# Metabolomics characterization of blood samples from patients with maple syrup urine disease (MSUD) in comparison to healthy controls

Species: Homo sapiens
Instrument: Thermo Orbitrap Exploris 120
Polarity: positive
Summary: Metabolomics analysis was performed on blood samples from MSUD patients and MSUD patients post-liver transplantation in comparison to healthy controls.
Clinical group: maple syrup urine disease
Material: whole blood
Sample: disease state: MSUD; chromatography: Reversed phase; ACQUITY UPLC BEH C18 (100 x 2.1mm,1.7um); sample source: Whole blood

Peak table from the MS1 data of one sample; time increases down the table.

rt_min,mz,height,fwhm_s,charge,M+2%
0.66,293.0736,2.6e5,2,-,-
0.66,362.9853,1.9e5,13,-,-
0.66,315.0916,1.4e5,2,-,-
0.66,292.1149,1.4e5,4,-,-
0.66,152.0473,1.3e5,2,-,-
0.66,173.0920,1.2e5,6,-,-
0.66,189.1234,1.2e5,4,-,-
0.66,584.0889,1.0e5,9,-,-
0.66,476.3220,1.0e5,10,-,-
0.66,73.5255,8.8e4,3,-,-
0.66,246.0907,1.1e6,6,-,-
0.66,198.0873,3.2e5,3,-,-
0.66,405.0094,3.0e5,13,-,-
0.66,171.0764,2.8e5,3,-,-
0.66,402.0824,9.4e4,3,-,-
0.66,98.9844,1.5e6,2,-,-
0.66,112.0507,5.6e5,3,-,-
0.66,201.0159,5.5e5,4,-,-
0.66,175.1077,5.2e5,4,-,-
0.66,367.9915,2.2e5,15,-,-
0.66,185.6298,2.0e5,1,-,-
0.66,217.1296,1.5e5,3,-,-
0.66,217.1183,1.1e5,4,-,-
0.67,132.0769,1.1e6,2,-,-
0.67,74.0964,1.0e6,3,1,-
0.67,344.0659,9.7e5,3,1,-
0.67,177.0506,3.5e5,3,-,-
0.67,351.1509,2.5e5,9,-,-
0.67,134.0449,2.3e5,4,-,-
0.67,765.2102,1.5e5,2,-,-
0.67,204.0979,1.2e6,3,-,-
0.67,131.1180,1.3e5,4,-,-
0.67,742.1102,1.0e5,5,-,-
0.67,194.0481,9.5e4,4,-,-
0.68,362.0765,3.5e5,3,-,-
0.68,608.0893,2.1e5,8,-,-
0.68,265.0425,1.3e5,4,-,-
0.68,409.5646,1.3e5,2,-,-
0.68,720.1278,9.2e5,4,1,-
0.68,855.0663,2.4e5,3,1,-
